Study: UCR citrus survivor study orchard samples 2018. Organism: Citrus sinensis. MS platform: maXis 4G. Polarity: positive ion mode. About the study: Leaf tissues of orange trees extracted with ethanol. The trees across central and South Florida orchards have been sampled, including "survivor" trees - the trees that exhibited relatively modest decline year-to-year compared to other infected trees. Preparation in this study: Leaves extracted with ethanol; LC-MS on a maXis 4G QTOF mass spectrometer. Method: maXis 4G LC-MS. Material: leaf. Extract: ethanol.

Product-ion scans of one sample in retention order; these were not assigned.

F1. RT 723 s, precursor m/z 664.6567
medium, 15 to 50%: 662.4560	648.6176	607.2697	602.8245	507.4177	341.0316	340.3725	312.2920	311.3001	298.3132	280.2587	278.2864	266.2843	261.1305	256.2650	254.2469	237.1088	101.1039	95.0845. strong, over 50%: 664.6511	662.6368	646.6343	339.2260	283.2871	282.2799	272.2595	268.2664	264.2716.

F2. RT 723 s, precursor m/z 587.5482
weak, up to 15%: 585.4826	554.4833	545.0891	526.3990	481.3335	434.3098	418.8485	380.7290	323.1350	293.2266	267.2303	265.1059	254.9999	240.9266	237.2271	211.0963	209.0869	202.9676	201.1000	197.0871	184.8841	181.0794	165.0892	161.0742	135.0781	117.9624. medium, 15 to 50%: 327.1397. strong, over 50%: 587.5511.

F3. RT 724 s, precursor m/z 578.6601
weak, up to 15%: 576.4119	507.2233	365.1648	341.2930	326.3827	323.0933	312.3255	309.1708	298.3441	291.1598	281.1670	267.1187	262.2507	250.9065	235.1275	209.0813	205.1980	195.0948	186.9786	185.0944	173.0171	149.1306	113.0603	113.0285	107.9687	101.0690	87.0797. strong, over 50%: 578.6605.

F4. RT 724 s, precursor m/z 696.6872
weak, up to 15%: 679.6804	679.5676	531.2554	524.4821	438.4412	394.9044	329.3268	329.0963	318.3065	310.3051	282.2739	281.2714	267.1263	265.2552	264.2722	262.2515	254.2516	253.1140	249.1171	197.0811	123.0400. medium, 15 to 50%: 694.6750	312.2996	311.2889	280.2675	135.1140	109.1026. strong, over 50%: 696.6861.

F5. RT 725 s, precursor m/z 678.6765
medium, 15 to 50%: 676.6581	664.6522	662.6801	660.6758	629.5231	535.2308	350.3719	338.3416	323.1481	303.8379	300.2938	296.2952	292.2980	282.2717	280.2645	279.3258	276.2708	268.2646	267.2938	263.1245	211.0951	197.0744	158.1559	109.1017	104.0746	82.0694. strong, over 50%: 678.6857	264.2679.

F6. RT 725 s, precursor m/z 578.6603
weak, up to 15%: 576.4696	562.5483	535.3634	511.3618	411.1868	403.2194	357.2025	353.1564	327.3914	326.3866	321.2120	298.3413	288.1497	279.1117	273.2041	264.1982	222.1165	219.0980	200.9516	184.8896	161.0995	159.0057	151.1482	149.1351	137.0535	135.1192	123.0426. strong, over 50%: 578.6597.

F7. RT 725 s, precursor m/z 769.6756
weak, up to 15%: 766.7230	750.7709	395.1984	308.2893	283.0833	281.1079	267.0854	230.0040	214.9858	214.0034	210.9925	198.9936	196.9695	183.9733	182.9798	179.9991	176.9833	166.9799	164.9886	97.1020. medium, 15 to 50%: 229.0012	213.0083	197.0123	194.9975	184.0739	180.9784. strong, over 50%: 769.6786	178.9997.

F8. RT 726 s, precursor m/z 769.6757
weak, up to 15%: 768.1329	766.7592	632.5600	496.2650	435.2807	429.2119	369.1382	282.2740	232.9949	230.9977	198.9847	182.9782	180.9812	178.8685	171.0163	165.9854	135.0280	115.0764. medium, 15 to 50%: 229.0015	213.0092	197.0127	196.9769	194.9967	184.0734	179.9987	179.0014	164.9841. strong, over 50%: 769.6732.

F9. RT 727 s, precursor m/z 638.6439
medium, 15 to 50%: 636.7206	636.6628	620.8395	600.6160	464.1081	376.3844	376.3070	364.3900	298.3129	283.2846	282.3438	282.2789	277.1021	264.2720	256.2621	239.0865	236.1194	221.1171	184.0722	183.1332	149.1352	125.0581	123.0439. strong, over 50%: 638.6466	636.6190	620.6498	268.2636	250.2508.

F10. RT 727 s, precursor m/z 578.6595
weak, up to 15%: 562.5826	464.3387	437.0231	384.3310	381.3033	363.1313	351.1805	348.1946	342.9028	337.9221	324.3593	317.2069	311.3264	299.0692	277.1382	249.1463	241.2181	235.0980	197.0705	167.1067	158.0145	143.9825	139.1171	136.0498	123.0410	121.0635	101.0562. strong, over 50%: 578.6582.

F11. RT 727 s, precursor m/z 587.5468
weak, up to 15%: 585.4501	584.3525	519.3015	490.4194	444.0614	422.7047	395.2041	377.2526	363.2828	311.1584	284.1151	280.8759	280.0302	264.2624	240.1622	239.1217	239.0876	237.1168	219.1640	213.1084	211.0845	203.0189	167.1387	153.0948	153.0185	126.1005	97.0657. strong, over 50%: 587.5517.

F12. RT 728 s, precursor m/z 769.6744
weak, up to 15%: 767.3713	441.1953	435.2763	417.2686	349.1669	341.1749	340.9324	253.1080	232.9764	231.0031	230.0076	227.0055	215.0013	213.1546	210.9903	196.9688	195.9944	180.9772	179.9998	178.0034	84.0880. medium, 15 to 50%: 229.0036	213.0063	197.0095	194.9978	179.0021	164.9867. strong, over 50%: 769.6744.

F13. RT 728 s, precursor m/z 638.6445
medium, 15 to 50%: 636.9056	636.6220	620.6226	565.5076	408.2138	401.1165	379.1720	378.4296	369.3911	366.1212	322.3518	313.3330	309.3137	282.2724	275.1538	270.2889	264.2737	254.2518	252.2656	250.2592	238.0509	237.2412	236.2206	219.9930	212.0677	95.0842. strong, over 50%: 638.6390	300.2881.

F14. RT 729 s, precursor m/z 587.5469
weak, up to 15%: 585.4905	585.3263	572.4798	553.4936	445.3989	368.8410	353.6969	335.3389	325.2166	319.1152	314.1389	311.1460	307.1629	279.1183	247.0866	235.1413	230.1190	214.9833	213.1111	209.1233	200.0334	181.0857	176.0595	137.0534	120.9901	104.9904. medium, 15 to 50%: 209.0796. strong, over 50%: 587.5433.

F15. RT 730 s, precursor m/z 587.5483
weak, up to 15%: 585.5315	585.4751	585.3181	585.2430	584.5161	549.2933	543.9800	529.4500	499.4459	475.4835	407.4237	343.1689	329.1554	316.1659	296.3395	255.1235	197.0735	195.1355	184.9816	183.1377	178.0628	153.0886	151.1080	131.0350	123.0367	101.0713	96.0869. strong, over 50%: 587.5453.

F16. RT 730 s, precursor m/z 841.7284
weak, up to 15%: 407.1798	251.0537. medium, 15 to 50%: 839.7928	839.7434	839.6334	838.7996	827.7157	784.7244	774.1436	719.4429	600.4477	537.4819	482.2630	420.2408	330.1682	307.1509	297.1318	282.9415	264.2767	250.2472	245.0858	239.0239	184.0758	137.0605	121.0981	111.0755	84.0797. strong, over 50%: 841.7247.

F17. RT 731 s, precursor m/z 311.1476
weak, up to 15%: 281.1200	265.2152	264.8538	263.1442	251.1297	249.1130	225.0712	199.0185	190.0911	159.0151	152.9946	151.1191	144.9164	125.1271	97.0653	81.0313. medium, 15 to 50%: 309.1684	309.1324	270.2862	237.1138	235.1324	197.0809	181.0836	179.0746	152.0847	143.9573	137.0592. strong, over 50%: 311.1449.

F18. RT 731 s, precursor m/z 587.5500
weak, up to 15%: 583.3727	515.4641	386.1958	347.1564	311.1534	309.1783	269.0497	267.1591	265.2559	249.1215	237.0755	225.1108	178.9258	153.0504	128.9515	111.1169. medium, 15 to 50%: 585.5016	569.4664	566.3768	503.4056	424.2154	358.7590	301.0920	295.1189	247.0989	179.0692	172.9720. strong, over 50%: 587.5491.

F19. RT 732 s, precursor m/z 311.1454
weak, up to 15%: 309.0916	295.2073	293.1574	275.2679	270.1713	268.2661	263.1258	255.0893	253.1312	253.1139	238.1160	218.8754	211.0841	209.1182	205.1951	193.0865	181.0845	179.0655	163.0755	127.0738	107.9672. medium, 15 to 50%: 273.1396	231.1422	123.0493	113.0672	99.0796. strong, over 50%: 311.1473	309.1323.

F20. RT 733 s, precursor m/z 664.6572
medium, 15 to 50%: 662.6901	662.5177	661.5375	661.4991	653.5022	650.6362	647.6581	646.6525	644.6045	507.4095	396.4141	359.0216	311.2974	298.2706	294.3138	283.2870	280.2645	268.2605	262.2602	252.2659	251.0895	250.2600	207.1352	206.1288	123.0425. strong, over 50%: 664.6548	282.2814	264.2685.

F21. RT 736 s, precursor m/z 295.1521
weak, up to 15%: 293.1734	293.1353	253.0474	252.9274	237.0800	236.1167	235.1664	235.0916	231.8727	230.9944	223.0927	221.1099	207.1319	207.0661	205.1569	181.0772	163.0006	158.9640	158.8898	155.1423	147.0783	137.0587	130.0009	123.0456	99.0827	95.0485. medium, 15 to 50%: 237.1126. strong, over 50%: 295.1548.

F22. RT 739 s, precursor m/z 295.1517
weak, up to 15%: 272.8763	255.1210	231.9052	226.9510	219.1023	207.1006	179.1017	177.0875	165.0871	163.0737	147.1096	133.1076	115.9553	107.0802	100.0487	96.0893. medium, 15 to 50%: 293.1715	293.1332	237.1099	235.1317	205.0820	195.0947	179.0714	178.0978	153.0563	137.0971	90.9790. strong, over 50%: 295.1523.

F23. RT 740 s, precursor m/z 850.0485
weak, up to 15%: 850.0379	694.0175	590.4714	551.5007	543.9528	536.4776	435.8309	371.1062	360.0315	355.0708	338.1772	319.9394	279.1504	266.9322	259.9829	257.0131	242.8451	222.9756	197.0813	195.0989	181.1513	119.0863	117.0907	109.1026	98.1053. medium, 15 to 50%: 809.0065	184.0688. strong, over 50%: 807.9969.

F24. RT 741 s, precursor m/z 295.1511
weak, up to 15%: 283.0295	277.1002	275.1694	267.9272	248.9932	239.0581	231.0984	221.1130	208.1372	195.0943	182.0931	180.0714	179.0680	177.0924	174.0225	143.1072	137.0600	135.0434	123.0844	123.0408	99.0427	80.0229. medium, 15 to 50%: 293.1699	293.1367	237.1082	235.1359	226.9525. strong, over 50%: 295.1512.

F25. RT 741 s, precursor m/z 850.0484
weak, up to 15%: 809.9921	807.9207	686.2921	657.9550	601.5212	590.5712	575.4938	445.1201	419.0911	355.0716	324.1185	299.0554	277.1020	249.2701	191.1634	185.9486	185.0750	157.1190	153.9832	137.0593	110.0702. medium, 15 to 50%: 850.0416	809.0223	675.9706	236.9599	184.0708	109.0995. strong, over 50%: 808.0046.

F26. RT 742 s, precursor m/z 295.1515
weak, up to 15%: 293.2856	293.2585	293.1898	293.1268	275.1323	265.1024	251.9309	250.1617	238.1179	235.1289	223.0939	210.9606	207.0974	205.1937	205.0864	203.9708	201.0873	194.0765	177.0760	165.0875	165.0520	138.0667	125.1346	90.9774	83.0474	81.0736. medium, 15 to 50%: 237.1079. strong, over 50%: 295.1526.

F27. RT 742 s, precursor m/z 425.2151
weak, up to 15%: 389.4224	378.2476	319.1169	265.2416	241.1714	179.0651	165.0894. medium, 15 to 50%: 391.3429	368.1844	367.1723	343.2218	281.2102	275.2446	251.1271	237.1131	215.0238	209.0793	197.0812	177.0869	170.9977	166.0573	164.0788	128.0123	125.0219	123.0388. strong, over 50%: 425.2167	423.2358	423.1941.

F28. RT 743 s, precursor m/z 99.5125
weak, up to 15%: 94.9010	90.0001	89.0368	84.9921	83.9968	79.9976. medium, 15 to 50%: 89.0035	88.0045. strong, over 50%: 98.0068	97.0100.

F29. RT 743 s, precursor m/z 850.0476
weak, up to 15%: 847.6652	846.8239	809.0124	808.9742	751.3221	708.5104	563.9589	523.9445	426.3791	373.0957	360.0279	299.0595	283.1581	248.2506	245.9369	236.9624	216.9554	209.0770	205.2028	195.1010	180.1425	131.0688	129.9746	110.9821. medium, 15 to 50%: 850.0428	675.9785	371.0943. strong, over 50%: 808.0015.

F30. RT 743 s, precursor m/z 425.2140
weak, up to 15%: 422.1917	371.1570	356.1949	333.2180	257.1043	249.1110	235.1318	226.0716	219.1329	211.1485	209.1064	182.0827	165.1638	163.0724	138.1288	133.0545	132.0978	126.9778	121.0621. medium, 15 to 50%: 423.2380	423.2013	408.3890	267.1188	237.0768	194.9945	193.1219. strong, over 50%: 425.2185	237.1096.
